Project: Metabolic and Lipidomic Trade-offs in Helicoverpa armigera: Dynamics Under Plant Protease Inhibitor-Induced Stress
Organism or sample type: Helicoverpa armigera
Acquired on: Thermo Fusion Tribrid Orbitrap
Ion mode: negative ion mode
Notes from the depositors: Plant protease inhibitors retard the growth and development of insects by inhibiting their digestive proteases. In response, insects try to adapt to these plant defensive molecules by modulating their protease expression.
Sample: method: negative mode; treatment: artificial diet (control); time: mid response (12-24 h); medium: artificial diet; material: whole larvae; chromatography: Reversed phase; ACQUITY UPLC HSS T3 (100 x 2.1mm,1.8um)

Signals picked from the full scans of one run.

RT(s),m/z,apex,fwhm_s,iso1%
92,242.9438,1.6e4,12,-
92,450.2633,1.6e4,16,-
92,468.8972,1.5e4,14,-
92,520.9108,1.4e4,9,-
92,604.2881,1.3e4,11,-
92,446.9066,1.3e4,11,-
92,536.8848,1.2e4,9,-
92,462.8801,1.1e4,7,-
92,260.8740,1.1e4,36,-
92,376.2628,1.1e4,9,-
94,269.2126,7.1e4,23,22
94,619.2901,5.0e4,18,30
94,316.9475,3.7e4,12,-
94,361.2001,2.6e4,9,-
94,469.3183,2.4e4,34,33
94,310.9322,1.7e4,12,-
94,516.2351,1.6e4,11,-
94,270.7793,1.4e4,53,-
94,467.3021,1.1e4,51,-
96,493.2905,5.6e4,11,-
96,799.2529,4.6e4,9,-
96,431.2210,4.5e4,14,25
96,256.1920,4.5e4,11,-
96,679.2514,3.5e4,9,-
96,747.2390,2.9e4,9,-
96,275.2021,2.2e4,12,-
96,867.2405,2.2e4,9,-
96,653.2487,2.0e4,9,-
96,557.2746,1.2e4,18,-
96,636.3174,1.2e4,16,-
96,395.1307,1.0e4,11,-
96,326.9041,9.4e3,12,-
97,379.1567,6.4e4,16,19
97,1191.5873,4.0e4,11,57
97,725.2489,2.5e4,12,-
97,1138.5488,2.4e4,16,-
97,447.1440,2.2e4,12,-
97,339.2545,1.9e4,32,-
97,566.2497,1.2e4,18,-
97,545.2727,1.2e4,19,-
97,680.3072,1.1e4,18,-
97,423.1967,1.0e4,14,-
99,625.4154,4.3e4,11,42
99,461.2801,2.2e4,14,-
99,907.4669,1.9e4,14,-
99,833.4491,1.7e4,11,-
99,482.2531,1.4e4,21,-
101,445.2366,2.9e4,11,-
101,737.4802,2.6e4,11,-
101,900.5755,2.3e4,9,78
101,1160.5312,2.2e4,18,80
101,438.2635,2.1e4,12,-
101,311.1784,1.5e4,14,-
101,481.2571,1.5e4,14,-
101,692.2742,1.4e4,21,-
101,311.1802,1.4e4,14,-
101,588.2445,1.2e4,23,-
101,461.3131,1.0e4,18,-
101,760.2625,9.6e3,23,-
103,1059.5695,8.4e4,14,50
103,1112.6087,5.7e4,14,63
103,544.2679,4.8e4,16,-
103,1116.5664,4.4e4,18,76
103,552.2875,4.2e4,21,33
103,629.3340,4.0e4,16,38
103,417.2866,3.2e4,28,-
103,828.4883,3.0e4,11,-
103,1080.6379,2.8e4,9,-
103,323.1689,2.7e4,19,-
103,646.2782,2.7e4,18,35
103,338.1978,2.4e4,11,-
103,595.2525,2.2e4,16,-
103,768.4474,2.2e4,5,-
103,1195.5439,1.9e4,14,-
103,714.2658,1.8e4,12,-
103,808.4237,1.8e4,12,-
103,620.1938,1.7e4,20,54
103,572.2301,1.6e4,23,-
103,477.3461,1.6e4,18,-
103,620.2749,1.3e4,18,-
103,830.5577,1.2e4,9,-
104,520.2464,7.4e4,21,-
104,520.2936,6.2e4,14,29
104,502.2946,6.2e4,14,32
104,562.2913,5.8e4,16,-
104,786.4408,5.4e4,14,43
104,520.2915,5.0e4,25,36
104,1092.5434,3.4e4,18,57
104,595.3144,2.9e4,18,-
104,832.4471,2.8e4,16,-
104,295.2364,2.6e4,12,-
104,1127.5572,2.3e4,20,75
104,579.2862,1.7e4,21,-
104,459.2616,1.5e4,11,-
104,639.4493,1.3e4,51,-
104,637.4334,1.3e4,48,-
104,520.3128,1.1e4,12,-
106,1017.5227,8.4e4,18,48
106,353.2011,8.0e4,12,21
106,558.2257,8.0e4,23,34
106,474.2386,7.4e4,16,32
106,971.5170,7.2e4,18,54
106,627.4320,7.1e4,11,50
106,562.2964,6.1e4,11,-
106,588.2568,5.7e4,34,26
106,645.3061,5.6e4,18,30
106,408.3126,5.1e4,11,19
106,595.2616,4.8e4,21,-
106,331.2052,4.6e4,12,18
106,277.2178,4.3e4,16,-
106,1041.5465,4.3e4,18,59
106,832.5728,3.6e4,11,57
106,812.5473,3.1e4,11,50
106,629.5018,3.1e4,11,-
106,1040.5078,2.8e4,20,-
106,384.2763,2.7e4,14,-
106,475.2855,2.3e4,11,-
106,580.2890,1.9e4,23,-
106,605.2252,1.8e4,25,-
106,572.2417,1.6e4,21,-
106,657.3307,1.4e4,20,-
106,451.3080,1.3e4,12,-
106,854.4285,1.3e4,14,-
106,673.2127,1.2e4,32,-
106,594.2140,9.5e3,16,-
108,424.2475,8.2e4,16,-
108,880.5488,7.1e4,9,48
108,378.2505,5.8e4,12,15
108,468.2734,4.2e4,9,-
108,611.4908,4.0e4,9,39
108,717.4540,2.7e4,7,52
108,400.2710,2.6e4,12,-
108,532.2228,2.5e4,27,38
108,721.5397,2.5e4,9,50
108,812.5093,2.3e4,11,41
108,586.2920,2.2e4,18,-
108,609.4388,2.1e4,9,-
108,505.2021,2.1e4,9,-
108,941.5677,1.9e4,9,51
108,415.1803,1.8e4,12,-
108,443.2510,1.8e4,9,-
108,439.2847,1.7e4,9,-
108,565.2591,1.7e4,9,-
108,922.5958,1.6e4,9,-
108,471.2123,1.6e4,16,-
108,619.1865,1.5e4,23,-
108,1055.4790,1.4e4,18,-
108,902.5307,1.4e4,12,-
108,517.3070,1.0e4,7,-
108,987.5729,9.4e3,7,-
110,383.2423,9.7e4,12,-
110,483.3334,9.7e4,16,30
110,441.2537,5.9e4,12,-
110,397.2273,4.1e4,12,-
110,315.2655,3.5e4,11,-
110,671.5238,3.4e4,7,40
110,667.4382,2.6e4,9,-
110,576.2962,2.2e4,21,-
110,1063.5282,2.0e4,21,56
110,982.5461,1.9e4,11,57
110,521.2477,1.8e4,14,-
110,926.5540,1.7e4,11,-
110,1033.4901,1.4e4,14,-
110,688.1826,1.3e4,28,-
110,858.5145,1.2e4,9,-
110,880.4974,1.0e4,11,-
110,1085.5098,9.5e3,25,-
112,830.5326,8.8e4,11,50
112,524.2994,7.3e4,16,22
112,604.2214,6.2e4,25,-
112,421.2276,5.6e4,16,21
112,462.2639,5.6e4,18,-
112,1039.5048,4.0e4,21,-
112,418.2566,3.6e4,11,27
112,391.2378,3.1e4,11,-
112,876.5376,2.6e4,11,38
112,761.5456,2.4e4,7,-
112,355.2739,2.1e4,14,-
112,455.1868,2.0e4,12,-
112,574.1884,2.0e4,21,-
112,872.5796,2.0e4,9,56
112,852.5144,1.9e4,11,-
112,515.2440,1.5e4,9,-
112,436.2471,1.0e4,16,-
113,698.2916,5.3e4,25,32
113,473.2669,4.9e4,12,-
113,626.2126,4.7e4,27,28
113,672.2095,3.4e4,30,-
113,356.2586,2.7e4,11,-
113,1107.4920,2.4e4,21,58
113,600.2095,2.3e4,23,27
113,920.5015,1.8e4,9,-
113,766.2794,1.7e4,20,-
113,711.5296,1.7e4,7,-
113,541.2515,1.5e4,14,-
113,467.2897,1.5e4,11,-
113,270.2080,1.5e4,18,-
113,500.1849,1.4e4,9,-
113,643.2488,1.3e4,21,-
113,594.2240,1.2e4,14,-
